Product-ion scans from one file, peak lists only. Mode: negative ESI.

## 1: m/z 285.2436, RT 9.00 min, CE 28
| Ion m/z | Abundance |
| --- | --- |
| 59.0129 | 100 |
| 285.2435 | 73 |

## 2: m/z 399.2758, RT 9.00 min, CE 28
| Ion m/z | Abundance |
| --- | --- |
| 131.0162 | 100 |
| 73.0286 | 49 |
| 383.2620 | 39 |
| 381.2834 | 36 |
| 325.2568 | 35 |
| 327.2355 | 22 |
| 382.2862 | 11 |
| 384.2654 | 11 |
| 326.2594 | 8 |
| 93.0003 | 8 |

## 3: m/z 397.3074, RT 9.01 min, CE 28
| Ion m/z | Abundance |
| --- | --- |
| 395.3276 | 100 |
| 351.3016 | 73 |
| 131.0160 | 58 |
| 157.0974 | 38 |

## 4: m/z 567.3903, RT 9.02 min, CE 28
| Ion m/z | Abundance |
| --- | --- |
| 283.2642 | 100 |
| 567.3905 | 68 |
| 61.9874 | 56 |

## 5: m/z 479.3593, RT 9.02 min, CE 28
| Ion m/z | Abundance |
| --- | --- |
| 478.4084 | 100 |
| 478.3435 | 71 |

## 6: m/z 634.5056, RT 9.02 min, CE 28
| Ion m/z | Abundance |
| --- | --- |
| 634.5052 | 100 |
| 61.9874 | 7 |
| 504.4061 | 5 |
| 573.4528 | 2 |
| 279.2326 | 2 |
| 534.4182 | 2 |
| 616.4957 | 2 |

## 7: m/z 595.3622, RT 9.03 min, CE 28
| Ion m/z | Abundance |
| --- | --- |
| 595.3609 | 100 |
| 213.1854 | 74 |
| 227.2012 | 67 |
| 292.2280 | 25 |
| 241.2169 | 25 |
| 157.1227 | 24 |
| 199.1698 | 23 |
| 171.1384 | 21 |
| 152.9950 | 17 |
| 185.1540 | 16 |

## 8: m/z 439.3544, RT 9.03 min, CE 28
| Ion m/z | Abundance |
| --- | --- |
| 437.3306 | 100 |

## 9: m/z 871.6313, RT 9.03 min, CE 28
| Ion m/z | Abundance |
| --- | --- |
| 871.6305 | 100 |
| 825.6251 | 20 |
| 271.2278 | 14 |
| 827.6050 | 12 |
| 826.6289 | 10 |
| 391.2842 | 8 |

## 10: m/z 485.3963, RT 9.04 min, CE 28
| Ion m/z | Abundance |
| --- | --- |
| 283.2641 | 100 |
| 439.3934 | 41 |
| 284.2681 | 16 |
| 61.9874 | 15 |
| 440.3960 | 14 |

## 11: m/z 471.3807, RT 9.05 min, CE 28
| Ion m/z | Abundance |
| --- | --- |
| 425.3757 | 100 |
| 426.3785 | 30 |
| 471.3828 | 24 |
| 282.2799 | 13 |
| 61.9874 | 12 |
| 207.0294 | 9 |

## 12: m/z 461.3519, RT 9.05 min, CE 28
| Ion m/z | Abundance |
| --- | --- |
| 61.9874 | 100 |
| 461.3561 | 67 |

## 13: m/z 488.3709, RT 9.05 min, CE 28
| Ion m/z | Abundance |
| --- | --- |
| 61.9874 | 100 |
| 283.2643 | 12 |
| 284.2676 | 8 |

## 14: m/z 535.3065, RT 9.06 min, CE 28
| Ion m/z | Abundance |
| --- | --- |
| 61.9874 | 100 |
| 488.3880 | 11 |
| 535.3118 | 8 |
| 487.3542 | 4 |
| 519.4060 | 3 |
| 533.3840 | 3 |
| 489.3926 | 3 |

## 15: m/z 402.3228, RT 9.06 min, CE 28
| Ion m/z | Abundance |
| --- | --- |
| 356.3181 | 100 |
| 131.0160 | 53 |

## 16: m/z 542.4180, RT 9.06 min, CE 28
| Ion m/z | Abundance |
| --- | --- |
| 496.4124 | 100 |
| 258.1822 | 52 |
| 497.4160 | 28 |
| 184.0971 | 19 |
| 61.9875 | 14 |
| 271.2281 | 10 |
| 159.1132 | 10 |
| 254.2489 | 5 |
| 259.1855 | 5 |

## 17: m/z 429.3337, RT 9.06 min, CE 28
| Ion m/z | Abundance |
| --- | --- |
| 383.3280 | 100 |
| 117.0660 | 43 |
| 384.3310 | 28 |
| 429.3378 | 5 |
| 61.9875 | 5 |

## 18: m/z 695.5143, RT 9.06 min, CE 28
| Ion m/z | Abundance |
| --- | --- |
| 61.9874 | 100 |
| 695.5155 | 95 |
| 634.5054 | 28 |

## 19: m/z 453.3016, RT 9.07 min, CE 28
| Ion m/z | Abundance |
| --- | --- |
| 453.3011 | 100 |
| 50.3680 | 5 |
| 152.0471 | 3 |
| 165.0552 | 3 |

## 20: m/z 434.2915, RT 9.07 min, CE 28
| Ion m/z | Abundance |
| --- | --- |
| 434.2905 | 100 |
| 108.0445 | 66 |
| 152.0345 | 63 |
| 390.3000 | 6 |

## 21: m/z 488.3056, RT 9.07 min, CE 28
| Ion m/z | Abundance |
| --- | --- |
| 224.1400 | 100 |
| 281.2482 | 45 |
| 143.0818 | 23 |
| 61.9875 | 23 |
| 320.2593 | 22 |
| 119.0493 | 22 |
| 442.2984 | 22 |
| 113.0710 | 21 |
| 232.0974 | 16 |

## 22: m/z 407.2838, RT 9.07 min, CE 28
| Ion m/z | Abundance |
| --- | --- |
| 325.2559 | 100 |
| 79.9385 | 70 |

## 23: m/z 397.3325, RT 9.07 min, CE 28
| Ion m/z | Abundance |
| --- | --- |
| 397.3322 | 100 |
| 131.0161 | 28 |
| 333.2803 | 17 |
| 73.0286 | 12 |
| 383.2619 | 12 |
| 128.0344 | 9 |
| 88.0029 | 8 |
| 325.2559 | 8 |
| 381.2840 | 8 |
| 334.2834 | 6 |

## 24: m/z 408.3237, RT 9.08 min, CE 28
| Ion m/z | Abundance |
| --- | --- |
| 362.3177 | 100 |
| 363.3204 | 24 |
| 406.3435 | 16 |
| 364.3315 | 12 |

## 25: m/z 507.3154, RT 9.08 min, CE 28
| Ion m/z | Abundance |
| --- | --- |
| 507.3146 | 100 |
| 61.9874 | 35 |
| 96.9591 | 5 |
| 444.3122 | 4 |

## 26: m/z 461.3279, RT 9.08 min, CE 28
| Ion m/z | Abundance |
| --- | --- |
| 461.3294 | 100 |
| 163.0757 | 67 |
| 443.3169 | 52 |
| 136.0521 | 44 |
| 297.2432 | 40 |
| 61.9874 | 33 |
| 444.3214 | 17 |
| 148.0522 | 16 |

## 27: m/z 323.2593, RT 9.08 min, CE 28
| Ion m/z | Abundance |
| --- | --- |
| 323.2590 | 100 |
| 277.2537 | 19 |
| 278.2570 | 5 |

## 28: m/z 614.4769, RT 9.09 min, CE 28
| Ion m/z | Abundance |
| --- | --- |
| 568.4694 | 100 |
| 569.4726 | 31 |
| 614.4833 | 28 |
| 61.9874 | 15 |
| 426.3701 | 14 |
| 172.1451 | 12 |
| 540.4758 | 10 |
| 314.2453 | 9 |
| 200.1401 | 8 |

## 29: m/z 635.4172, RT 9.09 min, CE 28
| Ion m/z | Abundance |
| --- | --- |
| 635.4147 | 100 |
| 634.5071 | 48 |

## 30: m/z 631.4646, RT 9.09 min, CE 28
| Ion m/z | Abundance |
| --- | --- |
| 61.9874 | 100 |
| 364.2528 | 17 |
| 631.4734 | 8 |
| 365.2560 | 4 |

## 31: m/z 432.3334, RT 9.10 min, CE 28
| Ion m/z | Abundance |
| --- | --- |
| 91.0392 | 100 |
| 386.3278 | 79 |

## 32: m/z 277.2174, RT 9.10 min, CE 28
| Ion m/z | Abundance |
| --- | --- |
| 277.2170 | 100 |

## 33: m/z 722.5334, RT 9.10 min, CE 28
| Ion m/z | Abundance |
| --- | --- |
| 61.9874 | 100 |

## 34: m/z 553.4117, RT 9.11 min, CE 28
| Ion m/z | Abundance |
| --- | --- |
| 506.4258 | 100 |

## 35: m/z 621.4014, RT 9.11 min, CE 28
| Ion m/z | Abundance |
| --- | --- |
| 61.9874 | 100 |
| 621.4010 | 98 |
| 179.0553 | 66 |
| 89.0233 | 48 |

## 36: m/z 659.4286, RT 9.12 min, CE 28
| Ion m/z | Abundance |
| --- | --- |
| 261.1606 | 100 |
| 136.0759 | 52 |
| 305.1505 | 26 |
| 262.1640 | 15 |
| 174.0916 | 7 |
| 306.1538 | 4 |
| 137.0795 | 4 |
| 218.1547 | 3 |

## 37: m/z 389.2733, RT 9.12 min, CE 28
| Ion m/z | Abundance |
| --- | --- |
| 389.3141 | 100 |
| 389.2632 | 95 |

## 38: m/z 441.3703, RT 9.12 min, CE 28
| Ion m/z | Abundance |
| --- | --- |
| 395.3258 | 100 |
| 157.0971 | 50 |
| 441.3710 | 37 |

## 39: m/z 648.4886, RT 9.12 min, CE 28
| Ion m/z | Abundance |
| --- | --- |
| 342.3011 | 100 |
| 602.4828 | 83 |
| 84.0445 | 58 |
| 603.4859 | 32 |
| 390.2679 | 26 |
| 343.3053 | 17 |
| 310.2746 | 17 |
| 294.2805 | 15 |
| 376.2528 | 14 |
| 100.0394 | 13 |

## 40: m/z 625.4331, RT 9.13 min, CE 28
| Ion m/z | Abundance |
| --- | --- |
| 625.4266 | 100 |

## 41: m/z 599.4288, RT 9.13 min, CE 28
| Ion m/z | Abundance |
| --- | --- |
| 71.0129 | 100 |
| 197.1285 | 70 |
| 179.1183 | 60 |
| 509.3957 | 46 |
| 437.3727 | 31 |
| 61.9874 | 30 |

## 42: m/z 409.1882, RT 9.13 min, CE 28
| Ion m/z | Abundance |
| --- | --- |
| 79.9386 | 100 |
| 95.9335 | 36 |
| 80.9465 | 21 |
| 327.2326 | 17 |

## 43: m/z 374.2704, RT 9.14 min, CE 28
| Ion m/z | Abundance |
| --- | --- |
| 114.0551 | 100 |
| 374.2709 | 32 |
| 164.0709 | 22 |
| 329.2485 | 7 |

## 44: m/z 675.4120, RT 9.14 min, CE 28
| Ion m/z | Abundance |
| --- | --- |
| 253.0928 | 100 |
| 89.0235 | 16 |
| 101.0235 | 16 |
| 61.9875 | 12 |
| 161.0450 | 9 |
| 254.0963 | 8 |
| 59.0129 | 8 |
| 113.0235 | 7 |
| 71.0129 | 7 |
| 119.0341 | 7 |

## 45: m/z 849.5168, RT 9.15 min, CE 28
| Ion m/z | Abundance |
| --- | --- |
| 253.0926 | 100 |
| 89.0234 | 12 |
| 101.0234 | 12 |
| 254.0962 | 9 |
| 161.0446 | 7 |
| 849.5182 | 7 |
| 113.0234 | 7 |

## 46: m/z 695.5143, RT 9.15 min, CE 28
| Ion m/z | Abundance |
| --- | --- |
| 695.5154 | 100 |
| 61.9875 | 31 |

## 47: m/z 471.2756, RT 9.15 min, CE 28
| Ion m/z | Abundance |
| --- | --- |
| 471.2733 | 100 |
| 384.2580 | 15 |
| 207.0296 | 10 |
| 61.9874 | 8 |
| 469.2580 | 6 |
| 97.0284 | 5 |

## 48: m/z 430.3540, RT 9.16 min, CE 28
| Ion m/z | Abundance |
| --- | --- |
| 383.3268 | 100 |
| 97.3380 | 98 |

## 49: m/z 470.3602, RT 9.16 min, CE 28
| Ion m/z | Abundance |
| --- | --- |
| 61.9874 | 100 |
| 425.3787 | 6 |
| 207.0291 | 4 |

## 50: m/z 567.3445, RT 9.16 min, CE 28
| Ion m/z | Abundance |
| --- | --- |
| 299.1765 | 100 |
| 567.3426 | 73 |
| 523.3537 | 41 |
| 174.0916 | 33 |
| 265.1808 | 30 |
| 221.1908 | 22 |
| 61.9875 | 19 |
| 247.2067 | 19 |
| 300.1795 | 16 |
| 291.1965 | 15 |

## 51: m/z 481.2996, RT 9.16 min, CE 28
| Ion m/z | Abundance |
| --- | --- |
| 481.2992 | 100 |
| 96.9591 | 32 |

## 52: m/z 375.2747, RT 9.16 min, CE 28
| Ion m/z | Abundance |
| --- | --- |
| 355.2680 | 100 |

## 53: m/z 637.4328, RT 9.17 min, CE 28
| Ion m/z | Abundance |
| --- | --- |
| 637.4330 | 100 |

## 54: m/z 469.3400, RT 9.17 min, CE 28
| Ion m/z | Abundance |
| --- | --- |
| 61.9874 | 100 |

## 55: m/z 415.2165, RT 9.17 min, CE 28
| Ion m/z | Abundance |
| --- | --- |
| 369.2105 | 100 |
| 131.0161 | 26 |
| 370.2137 | 23 |
| 79.9564 | 16 |

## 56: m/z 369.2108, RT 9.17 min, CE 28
| Ion m/z | Abundance |
| --- | --- |
| 369.2104 | 100 |
| 79.9564 | 30 |
| 94.9798 | 18 |
| 93.9720 | 5 |

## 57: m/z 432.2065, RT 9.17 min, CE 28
| Ion m/z | Abundance |
| --- | --- |
| 61.9874 | 100 |
| 138.0551 | 19 |
| 430.2558 | 14 |
| 152.0344 | 13 |
| 108.0444 | 11 |

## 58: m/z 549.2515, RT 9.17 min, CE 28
| Ion m/z | Abundance |
| --- | --- |
| 549.2504 | 100 |
| 505.2607 | 68 |
| 490.2372 | 61 |
| 506.2643 | 21 |
| 61.9874 | 19 |
| 475.2133 | 18 |
| 491.2404 | 17 |
| 476.2192 | 15 |
| 134.0603 | 8 |

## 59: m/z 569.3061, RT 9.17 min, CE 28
| Ion m/z | Abundance |
| --- | --- |
| 299.1764 | 100 |
| 569.3014 | 77 |
| 468.2938 | 74 |
| 567.3436 | 65 |
| 523.3541 | 45 |
| 100.0030 | 42 |
| 174.0916 | 36 |
| 300.1798 | 33 |
| 265.1807 | 27 |
| 524.3573 | 27 |

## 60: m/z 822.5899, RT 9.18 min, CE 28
| Ion m/z | Abundance |
| --- | --- |
| 822.5902 | 100 |
| 375.2910 | 5 |
| 61.9874 | 5 |

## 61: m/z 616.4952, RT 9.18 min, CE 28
| Ion m/z | Abundance |
| --- | --- |
| 616.4956 | 100 |
| 61.9875 | 10 |
| 68.5017 | 4 |

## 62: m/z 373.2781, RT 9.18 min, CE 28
| Ion m/z | Abundance |
| --- | --- |
| 373.2750 | 100 |
| 372.1814 | 89 |

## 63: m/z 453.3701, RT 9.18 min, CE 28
| Ion m/z | Abundance |
| --- | --- |
| 214.1556 | 100 |
| 434.3754 | 77 |
| 196.1449 | 64 |

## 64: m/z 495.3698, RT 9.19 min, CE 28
| Ion m/z | Abundance |
| --- | --- |
| 61.9875 | 100 |

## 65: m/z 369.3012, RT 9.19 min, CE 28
| Ion m/z | Abundance |
| --- | --- |
| 369.3014 | 100 |
| 323.2954 | 30 |
| 324.2984 | 8 |

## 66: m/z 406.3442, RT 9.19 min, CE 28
| Ion m/z | Abundance |
| --- | --- |
| 406.3439 | 100 |
| 80.9642 | 7 |
| 376.3336 | 5 |
| 362.3176 | 5 |
| 404.3279 | 4 |

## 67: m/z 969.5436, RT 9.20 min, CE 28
| Ion m/z | Abundance |
| --- | --- |
| 969.5428 | 100 |
| 113.0235 | 40 |
| 89.0234 | 35 |
| 71.0129 | 26 |
| 131.0341 | 25 |
| 85.0285 | 21 |
| 101.0234 | 12 |
| 119.0341 | 10 |
| 149.0448 | 6 |
| 143.0340 | 5 |

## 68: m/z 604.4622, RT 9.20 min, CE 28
| Ion m/z | Abundance |
| --- | --- |
| 342.3010 | 100 |
| 558.4559 | 93 |
| 84.0445 | 68 |
| 343.3050 | 39 |
| 559.4584 | 30 |
| 602.4800 | 29 |
| 310.2750 | 21 |
| 239.2371 | 19 |
| 294.2801 | 17 |
| 280.2638 | 17 |

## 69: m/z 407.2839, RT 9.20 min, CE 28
| Ion m/z | Abundance |
| --- | --- |
| 79.9386 | 100 |
| 80.9642 | 60 |
| 325.2568 | 43 |
| 95.9335 | 32 |
| 327.2322 | 21 |
| 275.1840 | 21 |
| 80.9464 | 20 |

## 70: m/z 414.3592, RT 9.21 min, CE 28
| Ion m/z | Abundance |
| --- | --- |
| 414.3590 | 100 |
| 88.0394 | 40 |
| 325.3111 | 16 |
| 85.0285 | 10 |
| 267.2693 | 6 |
| 128.0709 | 5 |
| 60.0445 | 5 |
| 86.0238 | 5 |
| 98.0601 | 4 |
| 295.3000 | 4 |

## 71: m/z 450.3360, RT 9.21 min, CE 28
| Ion m/z | Abundance |
| --- | --- |
| 450.3344 | 100 |
| 133.0316 | 43 |

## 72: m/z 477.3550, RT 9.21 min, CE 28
| Ion m/z | Abundance |
| --- | --- |
| 61.9874 | 100 |
| 477.3579 | 4 |

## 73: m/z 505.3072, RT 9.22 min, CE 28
| Ion m/z | Abundance |
| --- | --- |
| 505.3064 | 100 |
| 219.0772 | 35 |
| 175.0870 | 28 |
| 157.0762 | 26 |
| 158.0603 | 21 |
| 131.0367 | 17 |

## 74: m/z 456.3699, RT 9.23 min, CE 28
| Ion m/z | Abundance |
| --- | --- |
| 97.3390 | 100 |
| 409.3437 | 95 |

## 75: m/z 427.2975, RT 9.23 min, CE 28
| Ion m/z | Abundance |
| --- | --- |
| 427.2965 | 100 |
| 203.0820 | 57 |
| 74.0238 | 40 |
| 298.2384 | 20 |
| 280.2279 | 14 |
| 116.0496 | 11 |
| 204.0855 | 7 |
| 383.3073 | 6 |
| 252.2327 | 5 |
| 240.2327 | 4 |

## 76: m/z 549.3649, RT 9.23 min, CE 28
| Ion m/z | Abundance |
| --- | --- |
| 503.3591 | 100 |
| 161.0448 | 59 |
| 101.0234 | 51 |
| 113.0234 | 30 |
| 504.3627 | 25 |
| 59.0129 | 19 |
| 71.0128 | 18 |
| 85.0287 | 9 |
| 61.9874 | 9 |
| 549.3657 | 9 |

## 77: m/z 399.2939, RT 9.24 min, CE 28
| Ion m/z | Abundance |
| --- | --- |
| 131.0161 | 100 |
| 73.0285 | 62 |
| 383.2619 | 37 |
| 399.2936 | 27 |
| 381.2833 | 26 |
| 325.2565 | 22 |
| 327.2362 | 15 |
| 384.2650 | 10 |
| 74.9898 | 7 |
| 382.2865 | 7 |

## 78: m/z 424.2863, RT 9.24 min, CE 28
| Ion m/z | Abundance |
| --- | --- |
| 424.2862 | 100 |
| 164.0709 | 86 |
| 147.0443 | 20 |
| 165.0742 | 7 |
| 114.0550 | 7 |
| 58.0289 | 5 |

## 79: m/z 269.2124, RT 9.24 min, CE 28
| Ion m/z | Abundance |
| --- | --- |
| 225.2219 | 100 |
| 269.2122 | 38 |

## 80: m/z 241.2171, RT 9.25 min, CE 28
| Ion m/z | Abundance |
| --- | --- |
| 241.2170 | 100 |
| 224.0277 | 6 |

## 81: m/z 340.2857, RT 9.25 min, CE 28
| Ion m/z | Abundance |
| --- | --- |
| 88.0394 | 100 |
| 340.2856 | 95 |
| 102.0550 | 39 |

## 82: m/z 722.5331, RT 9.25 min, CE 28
| Ion m/z | Abundance |
| --- | --- |
| 61.9874 | 100 |

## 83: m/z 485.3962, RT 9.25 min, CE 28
| Ion m/z | Abundance |
| --- | --- |
| 439.3914 | 100 |
| 61.9875 | 79 |
| 182.0563 | 49 |

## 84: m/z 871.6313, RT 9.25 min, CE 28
| Ion m/z | Abundance |
| --- | --- |
| 871.6318 | 100 |
| 61.9874 | 26 |
| 451.3432 | 21 |
| 825.6267 | 19 |

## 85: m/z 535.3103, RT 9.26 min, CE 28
| Ion m/z | Abundance |
| --- | --- |
| 535.3099 | 100 |
| 96.9591 | 31 |
| 79.9563 | 2 |

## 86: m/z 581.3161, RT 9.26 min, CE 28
| Ion m/z | Abundance |
| --- | --- |
| 535.3100 | 100 |
| 536.3131 | 29 |
| 96.9591 | 20 |
| 581.3122 | 16 |
| 537.3150 | 8 |

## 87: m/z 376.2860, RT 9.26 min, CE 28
| Ion m/z | Abundance |
| --- | --- |
| 114.0551 | 100 |
| 376.2859 | 41 |
| 374.2702 | 12 |
| 164.0709 | 12 |
| 116.0706 | 5 |
| 115.0585 | 5 |
| 147.0442 | 3 |

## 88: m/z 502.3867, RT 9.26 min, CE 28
| Ion m/z | Abundance |
| --- | --- |
| 61.9874 | 100 |
| 87.0078 | 10 |
| 71.0129 | 4 |

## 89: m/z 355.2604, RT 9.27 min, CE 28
| Ion m/z | Abundance |
| --- | --- |
| 88.0394 | 100 |
| 268.2284 | 8 |
| 86.0237 | 6 |
| 60.0446 | 6 |
| 131.0453 | 6 |

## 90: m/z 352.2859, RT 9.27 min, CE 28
| Ion m/z | Abundance |
| --- | --- |
| 88.0394 | 100 |
| 352.2858 | 71 |
| 130.0863 | 4 |

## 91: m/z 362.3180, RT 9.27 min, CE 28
| Ion m/z | Abundance |
| --- | --- |
| 362.3177 | 100 |
| 137.0587 | 2 |

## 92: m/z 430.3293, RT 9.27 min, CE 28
| Ion m/z | Abundance |
| --- | --- |
| 61.9874 | 100 |

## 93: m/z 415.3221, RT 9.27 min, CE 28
| Ion m/z | Abundance |
| --- | --- |
| 415.3223 | 100 |
| 61.9874 | 15 |
| 131.0161 | 5 |

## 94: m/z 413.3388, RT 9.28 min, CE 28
| Ion m/z | Abundance |
| --- | --- |
| 88.0394 | 100 |
| 325.3111 | 48 |
| 85.0285 | 28 |
| 267.2690 | 15 |
| 128.0707 | 13 |
| 98.0601 | 12 |
| 60.0446 | 12 |
| 86.0238 | 11 |
| 295.3006 | 10 |
| 366.3374 | 9 |

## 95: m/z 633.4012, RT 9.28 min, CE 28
| Ion m/z | Abundance |
| --- | --- |
| 633.3952 | 100 |
| 89.0234 | 90 |
| 179.0558 | 67 |
| 61.9875 | 51 |

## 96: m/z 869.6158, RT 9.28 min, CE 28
| Ion m/z | Abundance |
| --- | --- |
| 869.6155 | 100 |
| 823.6104 | 49 |
| 824.6141 | 26 |
| 383.2955 | 9 |
| 449.3283 | 7 |
| 825.6205 | 6 |

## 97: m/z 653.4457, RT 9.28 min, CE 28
| Ion m/z | Abundance |
| --- | --- |
| 653.4460 | 100 |
| 353.1792 | 16 |
| 96.9592 | 3 |
| 354.1824 | 3 |
| 465.3051 | 1 |

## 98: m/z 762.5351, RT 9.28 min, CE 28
| Ion m/z | Abundance |
| --- | --- |
| 762.5336 | 100 |
| 462.2685 | 22 |
| 464.2835 | 18 |
| 760.5190 | 17 |
| 463.2720 | 9 |
| 465.2868 | 5 |
| 480.2795 | 3 |

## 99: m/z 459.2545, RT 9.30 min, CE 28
| Ion m/z | Abundance |
| --- | --- |
| 431.2589 | 100 |

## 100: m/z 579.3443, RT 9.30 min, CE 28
| Ion m/z | Abundance |
| --- | --- |
| 299.1764 | 100 |
| 579.3424 | 88 |
| 535.3634 | 39 |
| 174.0918 | 28 |
| 277.1805 | 25 |
| 233.1904 | 19 |
| 300.1797 | 18 |
| 61.9874 | 16 |
| 303.1973 | 14 |

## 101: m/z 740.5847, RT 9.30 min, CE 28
| Ion m/z | Abundance |
| --- | --- |
| 61.9874 | 100 |
| 693.4581 | 97 |

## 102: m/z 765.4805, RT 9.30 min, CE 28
| Ion m/z | Abundance |
| --- | --- |
| 719.4742 | 100 |
| 720.4775 | 40 |
| 89.0234 | 35 |
| 59.0129 | 30 |
| 101.0234 | 29 |
| 71.0129 | 24 |
| 119.0340 | 17 |
| 113.0234 | 14 |
| 61.9874 | 11 |
| 721.4794 | 9 |

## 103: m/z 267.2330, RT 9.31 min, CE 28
| Ion m/z | Abundance |
| --- | --- |
| 267.2328 | 100 |

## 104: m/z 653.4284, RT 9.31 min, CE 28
| Ion m/z | Abundance |
| --- | --- |
| 61.9874 | 100 |

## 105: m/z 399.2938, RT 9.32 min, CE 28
| Ion m/z | Abundance |
| --- | --- |
| 131.0161 | 100 |
| 73.0286 | 65 |
| 383.2617 | 34 |
| 399.2944 | 27 |
| 397.3329 | 25 |
| 381.2833 | 23 |
| 325.2564 | 19 |
| 327.2358 | 14 |
| 384.2646 | 11 |
| 309.2256 | 9 |

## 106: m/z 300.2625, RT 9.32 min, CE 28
| Ion m/z | Abundance |
| --- | --- |
| 59.0129 | 100 |
| 300.2621 | 18 |
| 298.2469 | 15 |
| 170.0565 | 8 |
| 252.2411 | 4 |
| 60.0163 | 3 |

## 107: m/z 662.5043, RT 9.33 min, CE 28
| Ion m/z | Abundance |
| --- | --- |
| 356.3169 | 100 |
| 616.4987 | 70 |
| 84.0445 | 57 |
| 617.5015 | 25 |
| 357.3202 | 20 |
| 61.9874 | 19 |
| 324.2903 | 17 |
| 59.0129 | 15 |
| 308.2955 | 15 |
| 390.2682 | 13 |

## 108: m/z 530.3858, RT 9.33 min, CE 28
| Ion m/z | Abundance |
| --- | --- |
| 484.3795 | 100 |

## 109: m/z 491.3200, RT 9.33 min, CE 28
| Ion m/z | Abundance |
| --- | --- |
| 491.3204 | 100 |
| 96.9591 | 43 |
| 54.5926 | 4 |
| 54.5896 | 2 |
| 54.7041 | 1 |

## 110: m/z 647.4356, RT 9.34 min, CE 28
| Ion m/z | Abundance |
| --- | --- |
| 647.4346 | 100 |
| 583.4370 | 54 |
| 584.4403 | 21 |
| 371.2590 | 14 |
| 61.9875 | 9 |

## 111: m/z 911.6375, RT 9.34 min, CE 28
| Ion m/z | Abundance |
| --- | --- |
| 865.6315 | 100 |
| 866.6356 | 53 |
| 911.6384 | 46 |
| 391.2856 | 43 |
| 491.3492 | 25 |
| 117.0660 | 24 |
| 867.6357 | 10 |
| 392.2890 | 9 |
| 492.3522 | 7 |

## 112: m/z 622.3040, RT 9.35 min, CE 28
| Ion m/z | Abundance |
| --- | --- |
| 460.2267 | 100 |
| 576.2982 | 97 |
| 461.2311 | 36 |
| 577.3011 | 35 |
| 578.3110 | 28 |
| 61.9874 | 23 |
| 462.2406 | 14 |

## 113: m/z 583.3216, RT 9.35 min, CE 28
| Ion m/z | Abundance |
| --- | --- |
| 583.3201 | 100 |
| 539.3308 | 48 |
| 482.3098 | 46 |
| 100.0030 | 34 |
| 483.3129 | 15 |
| 540.3344 | 15 |
| 275.0857 | 8 |
| 456.2944 | 6 |
| 218.0639 | 5 |
| 581.3445 | 5 |

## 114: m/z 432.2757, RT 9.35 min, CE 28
| Ion m/z | Abundance |
| --- | --- |
| 108.0445 | 100 |
| 432.2750 | 98 |
| 152.0345 | 77 |
| 388.2859 | 6 |
| 109.0480 | 6 |
| 153.0379 | 6 |

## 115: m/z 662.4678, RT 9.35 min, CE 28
| Ion m/z | Abundance |
| --- | --- |
| 59.0130 | 100 |
| 616.4633 | 14 |
| 61.9875 | 10 |
| 356.3174 | 8 |
| 84.0445 | 6 |
| 556.4402 | 5 |
| 617.4706 | 5 |

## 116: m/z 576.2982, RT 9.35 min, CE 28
| Ion m/z | Abundance |
| --- | --- |
| 460.2269 | 100 |
| 576.2982 | 66 |
| 461.2314 | 38 |
| 61.9874 | 12 |
| 446.2112 | 12 |
| 462.2402 | 12 |
| 474.2426 | 8 |
| 100.0394 | 5 |
| 64.0347 | 4 |
| 475.2470 | 3 |

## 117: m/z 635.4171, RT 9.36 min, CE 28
| Ion m/z | Abundance |
| --- | --- |
| 635.4157 | 100 |
| 179.0554 | 59 |
| 89.0234 | 55 |
| 61.9874 | 45 |
| 71.0129 | 28 |
| 119.0341 | 22 |
| 101.0236 | 22 |

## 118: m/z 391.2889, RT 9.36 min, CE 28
| Ion m/z | Abundance |
| --- | --- |
| 389.2893 | 100 |
| 93.0004 | 62 |
| 164.0709 | 51 |
| 345.2816 | 39 |
| 165.0744 | 33 |
